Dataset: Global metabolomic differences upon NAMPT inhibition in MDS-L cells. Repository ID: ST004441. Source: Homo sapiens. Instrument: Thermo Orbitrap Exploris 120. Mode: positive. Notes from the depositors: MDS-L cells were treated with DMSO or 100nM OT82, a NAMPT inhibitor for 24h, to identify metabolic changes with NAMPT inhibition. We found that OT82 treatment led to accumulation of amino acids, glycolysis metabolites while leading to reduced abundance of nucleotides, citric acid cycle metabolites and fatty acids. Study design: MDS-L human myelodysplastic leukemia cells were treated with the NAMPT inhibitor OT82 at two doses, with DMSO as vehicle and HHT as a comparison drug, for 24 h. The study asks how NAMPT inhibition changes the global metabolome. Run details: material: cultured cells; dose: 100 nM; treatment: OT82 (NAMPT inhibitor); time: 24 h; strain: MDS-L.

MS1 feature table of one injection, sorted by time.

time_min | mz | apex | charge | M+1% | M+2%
2.65 | 531.274 | 3.9e5 | 1 | 41 | 6
2.65 | 569.230 | 2.2e5 | 1 | 32 | -
2.65 | 604.364 | 4.5e4 | - | - | -
2.66 | 452.395 | 1.3e5 | 1 | 28 | -
2.66 | 195.123 | 3.2e4 | - | - | -
2.66 | 408.368 | 2.8e5 | 1 | 25 | -
2.66 | 364.342 | 2.6e5 | 1 | 25 | -
2.66 | 145.986 | 1.6e5 | - | - | -
2.66 | 363.311 | 1.6e5 | 1 | 25 | -
2.66 | 407.277 | 6.4e4 | - | - | -
2.66 | 160.074 | 4.5e4 | - | - | -
2.66 | 487.201 | 2.9e4 | - | - | -
2.67 | 427.246 | 1.7e5 | 1 | 28 | -
2.67 | 450.322 | 8.0e4 | 1 | 21 | -
2.67 | 336.311 | 1.9e5 | 1 | 19 | -
2.67 | 151.096 | 4.9e4 | - | - | -
2.68 | 163.098 | 1.4e5 | - | - | -
2.68 | 179.093 | 8.7e4 | - | - | -
2.68 | 167.129 | 6.6e4 | - | - | -
2.68 | 176.106 | 5.9e4 | - | - | -
2.68 | 202.109 | 4.4e4 | - | - | -
2.68 | 148.087 | 3.5e4 | - | - | -
2.68 | 297.240 | 1.1e5 | - | - | -
2.68 | 450.815 | 4.5e4 | - | - | -
2.68 | 472.828 | 3.3e4 | - | - | -
2.70 | 407.325 | 1.2e5 | 1 | 27 | -
2.70 | 429.261 | 4.8e4 | 1 | 43 | -
2.70 | 428.802 | 3.6e4 | - | - | -
2.72 | 319.284 | 6.3e4 | 1 | 25 | -
2.72 | 83.061 | 3.4e5 | - | - | -
2.72 | 99.055 | 3.1e5 | - | - | -
2.72 | 111.092 | 1.4e5 | - | - | -
2.72 | 113.107 | 9.5e4 | - | - | -
2.73 | 746.568 | 4.1e4 | - | - | -
2.73 | 297.240 | 2.3e5 | 1 | 22 | -
2.74 | 407.277 | 5.1e4 | 1 | 26 | -
2.74 | 702.536 | 7.3e4 | 1 | 41 | -
2.74 | 376.319 | 6.9e4 | 1 | 20 | -
2.75 | 663.466 | 7.7e4 | - | - | -
2.75 | 707.492 | 4.2e4 | 1 | 52 | -
2.75 | 427.246 | 9.8e4 | 1 | 31 | -
2.75 | 450.322 | 4.2e4 | - | - | -
2.76 | 99.055 | 2.2e5 | - | - | -
2.76 | 658.511 | 1.7e5 | 1 | 33 | -
2.76 | 619.440 | 1.3e5 | 1 | 36 | 12
2.76 | 140.068 | 6.9e4 | - | - | -
2.76 | 614.484 | 3.0e5 | 1 | 36 | 7
2.76 | 838.839 | 9.7e4 | - | - | -
2.76 | 299.110 | 3.6e4 | - | - | -
2.77 | 575.413 | 2.0e5 | 1 | 32 | 7
2.78 | 570.458 | 4.1e5 | 1 | 32 | 7
2.78 | 171.186 | 5.9e4 | - | - | -
2.78 | 270.978 | 4.3e4 | - | - | -
2.78 | 531.387 | 2.7e5 | 1 | 33 | 6
2.78 | 374.303 | 1.1e5 | 1 | 25 | -
2.78 | 576.332 | 1.1e5 | 1 | 37 | -
2.78 | 569.230 | 3.8e4 | 1 | 36 | -
2.78 | 531.275 | 3.6e4 | - | - | -
2.78 | 352.321 | 3.2e4 | - | - | -
2.78 | 194.118 | 3.1e4 | - | - | -
2.79 | 553.257 | 1.6e5 | 1 | 38 | -
2.79 | 510.437 | 6.1e4 | 1 | 34 | -
2.79 | 484.412 | 3.0e4 | - | - | -
2.79 | 906.826 | 5.6e4 | - | - | -
2.80 | 99.055 | 2.8e5 | - | - | -
2.80 | 83.061 | 2.1e5 | - | - | -
2.80 | 140.082 | 1.2e5 | - | - | -
2.80 | 113.107 | 6.6e4 | - | - | -
2.80 | 99.092 | 4.1e4 | - | - | -
2.80 | 98.072 | 3.8e4 | - | - | -
2.80 | 136.087 | 3.2e4 | - | - | -
2.80 | 195.123 | 3.9e4 | - | - | -
2.81 | 377.326 | 1.8e5 | 1 | 23 | -
2.81 | 425.288 | 1.2e5 | 1 | 21 | -
2.81 | 422.384 | 3.2e5 | 1 | 27 | -
2.81 | 338.342 | 2.4e5 | 1 | 25 | -
2.81 | 123.964 | 9.5e4 | - | - | -
2.81 | 466.410 | 9.5e4 | 1 | 34 | -
2.81 | 448.364 | 3.1e4 | - | - | -
2.82 | 378.358 | 4.5e5 | 1 | 20 | -
2.82 | 350.327 | 2.9e5 | 1 | 20 | -
2.82 | 151.096 | 6.3e4 | - | - | -
2.82 | 828.810 | 3.0e4 | - | - | -
2.82 | 311.256 | 2.5e5 | 1 | 17 | -
2.83 | 103.956 | 9.5e4 | - | - | -
2.83 | 333.300 | 8.0e4 | - | - | -
2.83 | 112.112 | 1.5e5 | - | - | -
2.83 | 118.086 | 8.1e4 | - | - | -
2.83 | 105.954 | 4.6e4 | - | - | -
2.84 | 110.522 | 5.1e4 | - | - | -
2.84 | 559.132 | 4.8e5 | 1 | 42 | 26
2.84 | 83.061 | 2.8e5 | - | - | -
2.84 | 128.118 | 2.6e5 | - | - | -
2.84 | 140.082 | 1.7e5 | - | - | -
2.84 | 163.098 | 1.3e5 | - | - | -
2.84 | 111.092 | 1.3e5 | - | - | -
2.84 | 554.176 | 1.1e5 | 1 | 47 | 26
2.84 | 582.208 | 1.1e5 | 1 | 43 | 26
2.84 | 122.071 | 7.8e4 | - | - | -
2.84 | 113.108 | 7.8e4 | - | - | -
